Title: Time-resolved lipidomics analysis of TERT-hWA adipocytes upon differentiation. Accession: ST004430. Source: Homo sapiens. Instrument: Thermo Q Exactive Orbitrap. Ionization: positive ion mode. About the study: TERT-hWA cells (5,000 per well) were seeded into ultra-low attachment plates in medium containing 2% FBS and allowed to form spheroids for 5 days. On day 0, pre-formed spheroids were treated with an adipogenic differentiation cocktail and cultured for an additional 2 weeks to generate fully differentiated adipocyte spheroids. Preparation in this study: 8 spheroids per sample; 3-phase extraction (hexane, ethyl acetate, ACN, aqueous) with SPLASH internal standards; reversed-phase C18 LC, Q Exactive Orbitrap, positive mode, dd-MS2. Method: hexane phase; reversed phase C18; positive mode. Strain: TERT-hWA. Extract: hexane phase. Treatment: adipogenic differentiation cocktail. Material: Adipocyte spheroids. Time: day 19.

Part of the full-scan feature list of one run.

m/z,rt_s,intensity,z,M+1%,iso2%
267.9178,55,3.1e4,-,-,-
500.3801,57,1.5e5,-,-,-
400.3062,57,1.2e5,-,-,-
330.1529,57,1.1e5,-,-,-
290.1965,57,7.6e4,-,-,-
294.2278,57,6.2e4,-,-,-
337.2337,57,5.2e4,-,-,-
306.1914,57,4.4e4,-,-,-
348.2022,57,2.7e4,-,-,-
294.2642,60,1.9e5,-,-,-
331.0023,60,1.5e5,-,-,-
558.4221,60,1.5e5,-,-,-
304.1763,60,1.3e5,-,-,-
256.1908,60,1.1e5,-,-,-
332.2435,60,9.3e4,-,-,-
284.2222,60,7.9e4,-,-,-
304.2121,60,7.8e4,-,-,-
386.2547,60,7.4e4,-,-,-
299.1832,60,7.0e4,-,-,-
376.2334,60,7.0e4,-,-,-
344.2435,60,6.8e4,-,-,-
300.2537,60,6.7e4,-,-,-
320.2070,60,6.3e4,-,-,-
346.2228,60,6.2e4,-,-,-
350.2178,60,6.0e4,-,-,-
302.2329,60,5.9e4,-,-,-
338.2324,60,5.3e4,-,-,-
270.2066,60,5.3e4,-,-,-
360.2382,60,4.8e4,-,-,-
330.2641,60,4.5e4,-,-,-
298.2379,60,4.4e4,-,-,-
362.2170,60,4.2e4,-,-,-
342.1916,60,4.1e4,-,-,-
346.2589,60,4.0e4,-,-,-
295.1536,60,3.9e4,-,-,-
364.2337,60,2.4e4,-,-,-
266.2329,63,1.9e5,-,-,-
271.1892,63,9.9e4,-,-,-
290.2844,63,8.8e4,-,-,-
332.2068,63,4.9e4,-,-,-
297.1696,63,4.9e4,-,-,-
253.1432,63,4.9e4,-,-,-
250.2095,63,4.3e4,-,-,-
288.2535,63,4.0e4,-,-,-
458.7086,63,2.6e4,-,-,-
318.1914,66,1.1e5,-,-,-
308.7627,66,6.1e4,-,-,-
384.6911,66,5.6e4,-,-,-
322.7382,66,4.8e4,-,-,-
440.6529,66,3.9e4,-,-,-
284.8497,66,3.4e4,-,-,-
426.6775,66,3.2e4,-,-,-
252.8011,66,3.0e4,-,-,-
268.7734,66,2.3e4,-,-,-
400.7671,66,2.3e4,-,-,-
484.6364,66,2.1e4,-,-,-
305.8061,66,2.0e4,-,-,-
514.6705,66,1.9e4,-,-,-
322.2954,66,1.9e4,-,-,-
339.1805,66,1.8e4,-,-,-
307.2475,66,1.7e4,-,-,-
324.7352,68,7.4e4,-,-,-
382.6940,68,5.9e4,-,-,-
340.7936,68,5.3e4,-,-,-
326.7322,68,4.8e4,-,-,-
266.7765,68,4.2e4,-,-,-
306.7657,68,4.2e4,-,-,-
283.1441,68,3.8e4,-,-,-
310.7597,68,3.8e4,-,-,-
424.6803,68,3.4e4,-,-,-
264.7796,68,3.4e4,-,-,-
442.6502,68,3.3e4,-,-,-
380.6969,68,3.2e4,-,-,-
366.7215,68,2.9e4,-,-,-
368.7184,68,2.6e4,-,-,-
402.7643,68,2.6e4,-,-,-
350.7495,68,2.6e4,-,-,-
498.6119,68,2.3e4,-,-,-
386.6884,68,2.2e4,-,-,-
558.5676,68,2.0e4,-,-,-
482.6393,68,2.0e4,-,-,-
457.2779,68,1.8e4,-,-,-
342.8082,68,1.7e4,-,-,-
444.6475,68,1.7e4,-,-,-
261.2217,68,1.5e4,-,-,-
376.2698,71,1.2e5,-,-,-
274.2016,71,9.6e4,-,-,-
286.2016,71,6.7e4,-,-,-
338.7967,71,6.1e4,-,-,-
250.8041,71,4.8e4,-,-,-
398.7523,71,4.0e4,-,-,-
456.7114,71,3.7e4,-,-,-
353.1945,71,3.1e4,-,-,-
368.8222,71,2.9e4,-,-,-
331.2110,71,2.7e4,-,-,-
454.7143,71,2.5e4,-,-,-
500.6090,71,2.2e4,-,-,-
468.6642,71,1.9e4,-,-,-
526.6226,71,1.6e4,-,-,-
265.1435,71,1.5e4,-,-,-
342.2278,74,2.1e5,-,-,-
369.1912,74,1.8e5,-,-,-
328.1335,74,1.8e5,-,-,-
351.2493,74,1.8e5,-,-,-
370.2592,74,1.3e5,1,30,-
314.2328,74,1.0e5,-,-,-
269.1750,74,9.4e4,-,-,-
400.2697,74,9.0e4,-,-,-
315.1361,74,6.3e4,-,-,-
258.8182,74,3.3e4,-,-,-
408.7081,74,2.9e4,-,-,-
732.5482,74,2.6e4,-,-,-
410.7051,74,1.7e4,-,-,-
316.2486,76,8.0e4,-,-,-
273.8614,76,4.5e4,-,-,-
312.7826,76,3.5e4,-,-,-
406.7113,76,2.5e4,-,-,-
374.7355,76,2.2e4,-,-,-
404.2650,76,1.7e4,-,-,-
360.2749,76,1.6e4,-,-,-
300.2172,79,2.1e5,1,16,-
283.1907,79,1.3e5,-,-,-
328.2485,79,1.2e5,-,-,-
280.8380,79,9.4e4,-,-,-
402.2856,79,6.0e4,-,-,-
314.7797,79,5.2e4,-,-,-
292.1504,79,2.7e4,-,-,-
372.7384,79,2.3e4,-,-,-
432.6946,79,1.8e4,-,-,-
296.1860,79,1.6e4,-,-,-
368.2800,82,2.1e5,-,-,-
316.2123,82,1.1e5,-,-,-
299.1758,82,6.5e4,-,-,-
253.1800,82,5.9e4,-,-,-
340.2487,82,4.2e4,-,-,-
368.2437,82,4.2e4,-,-,-
265.1805,82,4.0e4,-,-,-
323.1860,82,3.1e4,-,-,-
790.5895,82,2.8e4,-,-,-
348.1404,82,2.4e4,-,-,-
370.2017,84,1.4e5,-,-,-
325.1437,84,1.4e5,-,-,-
334.2228,84,1.1e5,-,-,-
282.8350,84,5.9e4,-,-,-
362.2539,84,5.1e4,-,-,-
348.7525,84,3.2e4,-,-,-
462.1474,84,2.1e4,-,-,-
464.6699,84,2.1e4,-,-,-
416.3016,84,2.1e4,-,-,-
422.7696,84,2.0e4,-,-,-
287.2007,84,2.0e4,-,-,-
432.7252,84,1.6e4,-,-,-
290.7937,87,5.0e4,-,-,-
364.8106,87,4.2e4,-,-,-
396.7555,87,2.7e4,-,-,-
466.6669,87,2.3e4,-,-,-
352.7843,87,2.1e4,-,-,-
304.3002,87,1.8e4,-,-,-
334.7640,87,1.7e4,-,-,-
374.2905,87,1.6e4,-,-,-
342.2642,87,1.5e4,-,-,-
262.9983,87,1.5e4,-,-,-
350.2692,90,1.3e5,-,-,-
308.2223,90,1.0e5,-,-,-
386.2908,90,5.6e4,-,-,-
266.2119,90,4.9e4,-,-,-
293.2109,90,2.8e4,-,-,-
274.2744,90,2.5e4,-,-,-
253.2163,90,2.0e4,-,-,-
430.6976,90,1.9e4,-,-,-
388.3425,90,1.8e4,-,-,-
318.7917,90,1.7e4,-,-,-
251.8794,90,1.6e4,-,-,-
303.2897,90,1.5e4,-,-,-
337.2012,92,1.6e5,-,-,-
354.2278,92,1.5e5,-,-,-
325.2013,92,8.5e4,-,-,-
366.2644,92,6.2e4,-,-,-
374.7661,92,2.0e4,-,-,-
358.2953,95,4.7e4,-,-,-
340.2849,95,3.3e4,-,-,-
268.8647,95,3.1e4,-,-,-
428.3015,95,2.7e4,-,-,-
306.2641,95,2.6e4,-,-,-
292.7908,95,2.6e4,-,-,-
307.1903,95,2.4e4,-,-,-
356.9477,95,2.2e4,-,-,-
251.2006,97,6.0e4,-,-,-
372.2749,97,4.4e4,-,-,-
430.3170,97,2.5e4,-,-,-
402.2857,97,2.0e4,-,-,-
274.8084,97,1.4e4,-,-,-
551.3962,100,6.7e4,2,80,-
285.2062,100,2.6e4,-,-,-
382.8374,100,2.0e4,-,-,-
507.3699,103,1.6e5,2,54,-
529.3831,103,1.1e5,2,62,-
448.3195,103,3.1e4,-,-,-
470.3332,103,2.2e4,-,-,-
485.3568,105,2.2e5,2,49,-
269.2112,105,9.3e4,-,-,-
952.6790,105,3.6e4,-,-,-
426.3068,105,3.1e4,-,-,-
251.7335,105,1.8e4,-,-,-
312.2302,108,1.3e5,-,-,-
492.3175,108,1.2e5,-,-,-
330.2194,108,1.1e5,1,20,-
464.2862,108,7.6e4,-,-,-
908.6523,108,7.0e4,1,54,-
746.5271,108,3.4e4,-,-,-
352.2486,108,3.2e4,-,-,-
328.8202,108,2.3e4,-,-,-
302.2693,108,1.7e4,-,-,-
366.8075,108,1.2e4,-,-,-
372.3112,108,1.1e4,-,-,-
864.6263,111,1.4e5,1,51,-
702.5004,111,6.0e4,1,38,-
304.2633,111,4.7e4,-,-,-
326.2331,111,3.6e4,-,-,-
317.1152,111,3.2e4,-,-,-
354.2644,111,2.3e4,-,-,-
311.2214,111,1.9e4,-,-,-
264.8528,111,1.4e4,-,-,-
444.3092,114,2.4e5,-,-,-
259.1907,114,2.4e5,1,14,-
658.4745,114,8.2e4,1,36,-
284.8377,114,3.7e4,-,-,-
305.2523,114,3.5e4,-,-,-
318.2430,114,3.3e4,-,-,-
379.2523,114,2.0e4,-,-,-
532.3851,114,1.6e4,-,-,-
257.1905,114,1.6e4,-,-,-
275.8585,114,1.5e4,-,-,-
386.2906,116,1.5e5,1,24,-
614.4481,116,1.2e5,1,36,-
397.3041,116,7.2e4,-,-,-
336.1955,116,6.1e4,-,-,-
396.3328,116,2.1e4,-,-,-
440.3591,116,2.0e4,-,-,-
256.3000,116,1.5e4,-,-,-
453.3417,116,1.2e4,-,-,-
570.4221,119,1.8e5,1,30,-
488.3588,119,3.6e4,-,-,-
810.5583,119,3.1e4,-,-,-
402.3584,119,1.7e4,-,-,-
472.8272,119,1.7e4,-,-,-
304.1757,119,1.3e4,-,-,-
342.7956,119,1.2e4,-,-,-
766.5317,121,5.3e4,-,-,-
444.3320,121,3.7e4,-,-,-
318.1662,121,2.9e4,-,-,-
537.1668,121,1.9e4,-,-,-
462.1473,121,1.4e4,-,-,-
313.2738,121,1.3e4,-,-,-
722.5055,124,9.0e4,1,38,-
400.3067,124,4.1e4,-,-,-
293.1747,124,3.6e4,-,-,-
336.8518,124,3.3e4,-,-,-
510.4008,124,2.6e4,-,-,-
322.2953,124,2.6e4,-,-,-
672.5267,124,2.1e4,-,-,-
678.4793,127,1.6e5,1,43,-
284.2222,127,6.2e4,-,-,-
352.8245,127,3.0e4,-,-,-
404.8391,127,2.9e4,-,-,-
400.9119,127,2.0e4,-,-,-
297.0827,127,1.7e4,-,-,-
362.2168,127,1.4e4,-,-,-
434.1702,130,8.1e4,1,35,-
466.3744,130,7.1e4,-,-,-
389.1120,130,4.6e4,-,-,-
408.7811,130,2.4e4,-,-,-
378.9297,130,2.3e4,-,-,-
560.3802,130,2.2e4,-,-,-
270.8617,130,2.0e4,-,-,-
412.3060,130,1.8e4,-,-,-
360.2380,130,1.5e4,-,-,-
368.2798,132,1.8e5,1,24,-
422.3480,132,1.4e5,1,22,-
340.2485,132,1.2e5,-,-,-
432.1964,132,8.0e4,-,-,-
374.2904,132,7.7e4,-,-,-
267.1596,132,3.9e4,-,-,-
388.2697,132,3.4e4,-,-,-
516.3537,132,3.0e4,-,-,-
542.4271,132,2.5e4,-,-,-
586.4535,132,2.2e4,-,-,-
585.4768,132,1.9e4,-,-,-
354.2487,132,1.4e4,-,-,-
283.2262,132,1.4e4,-,-,-
257.0997,132,1.3e4,-,-,-
278.8936,135,9.3e4,-,-,-
480.3537,135,7.7e4,-,-,-
294.8660,135,7.2e4,-,-,-
404.8204,135,2.5e4,-,-,-
350.2540,135,1.6e4,-,-,-
378.3216,138,1.7e5,1,22,-
425.2149,138,1.3e5,-,-,-
350.2903,138,7.6e4,-,-,-
325.2367,138,4.4e4,-,-,-
279.1955,138,3.5e4,-,-,-
498.4006,138,2.9e4,-,-,-
473.3454,138,2.5e4,-,-,-
469.2965,138,1.7e4,-,-,-
346.8804,140,4.9e4,-,-,-
454.3744,140,2.4e4,-,-,-
260.1495,140,1.6e4,-,-,-
453.3417,140,1.5e4,-,-,-
420.8250,140,1.4e4,-,-,-
530.4056,143,1.3e5,1,30,-
628.4634,143,8.0e4,-,-,-
323.2217,143,7.1e4,-,-,-
429.3190,143,7.1e4,-,-,-
407.3369,143,4.8e4,-,-,-
334.2952,143,4.4e4,-,-,-
441.3315,143,3.6e4,-,-,-
507.3306,143,3.1e4,-,-,-
338.8489,143,2.0e4,-,-,-
282.1914,143,2.0e4,-,-,-
394.2592,143,1.5e4,-,-,-
364.2334,143,1.4e4,-,-,-
584.4376,146,1.2e5,-,-,-
463.3032,146,5.1e4,-,-,-
307.1907,146,4.1e4,-,-,-
280.8905,146,2.9e4,-,-,-
286.8341,146,2.3e4,-,-,-
368.8098,146,2.1e4,-,-,-
410.3479,146,1.9e4,-,-,-
587.3668,146,1.6e4,-,-,-
397.2949,149,1.5e5,1,21,-
419.3169,149,5.0e4,-,-,-
385.2927,149,4.0e4,-,-,-
316.9390,149,3.6e4,-,-,-
290.1349,149,2.7e4,-,-,-
326.8232,149,2.2e4,-,-,-
434.8528,149,2.0e4,-,-,-
338.9209,149,1.9e4,-,-,-
390.7991,149,1.9e4,-,-,-
256.0930,149,1.8e4,-,-,-
432.8382,149,1.7e4,-,-,-
287.2006,149,1.6e4,-,-,-
340.2485,151,2.3e5,1,23,-
540.4115,151,1.8e5,-,-,-
308.2221,151,1.4e5,-,-,-
305.2114,151,7.2e4,-,-,-
419.2773,151,5.8e4,-,-,-
776.5735,151,5.5e4,-,-,-
311.2214,151,5.2e4,-,-,-
341.2665,151,4.0e4,-,-,-
271.1539,151,2.4e4,-,-,-
296.8628,151,2.3e4,-,-,-
348.8776,151,2.0e4,-,-,-
348.2747,151,2.0e4,-,-,-
406.8361,151,1.9e4,-,-,-
305.2685,151,1.8e4,-,-,-
364.8506,151,1.7e4,-,-,-
312.2384,151,1.5e4,-,-,-
732.5476,154,8.6e4,1,38,-
265.1802,154,5.6e4,-,-,-
362.8661,154,4.2e4,-,-,-
353.2687,154,4.1e4,-,-,-
294.8784,154,2.9e4,-,-,-
481.3570,154,2.1e4,-,-,-
360.2299,157,1.7e5,-,-,-
375.2507,157,6.4e4,-,-,-
309.2047,157,3.6e4,-,-,-
530.3694,157,3.4e4,-,-,-
560.4164,157,2.9e4,-,-,-
499.3146,157,1.7e4,-,-,-
301.2933,157,1.6e4,-,-,-
354.3005,160,2.3e5,1,25,-
326.2692,160,1.8e5,1,24,-
331.2243,160,1.3e5,-,-,-
688.5212,160,1.2e5,-,-,-
287.2220,160,9.7e4,-,-,-
333.2834,160,2.3e4,-,-,-
302.2692,160,2.2e4,-,-,-
570.4240,160,2.1e4,-,-,-
282.2074,160,1.5e4,-,-,-
644.4953,162,1.6e5,1,38,-
486.3434,162,6.3e4,-,-,-
516.3903,162,5.4e4,-,-,-
702.5369,162,3.8e4,-,-,-
526.3968,162,3.6e4,-,-,-
300.8224,162,2.4e4,-,-,-
285.2427,162,2.4e4,-,-,-
294.1703,162,2.2e4,-,-,-
366.2641,162,2.2e4,-,-,-
480.3898,162,2.1e4,-,-,-
321.2060,162,1.5e4,-,-,-
323.0557,162,1.5e4,-,-,-
283.2260,162,1.4e4,-,-,-
472.3641,165,5.2e4,-,-,-
565.3539,165,1.9e4,-,-,-
600.4690,168,2.3e5,1,35,-
442.3172,168,7.2e4,-,-,-
295.2269,168,4.2e4,-,-,-
283.1905,168,3.6e4,-,-,-
470.3504,168,2.4e4,-,-,-
340.2848,168,2.2e4,-,-,-
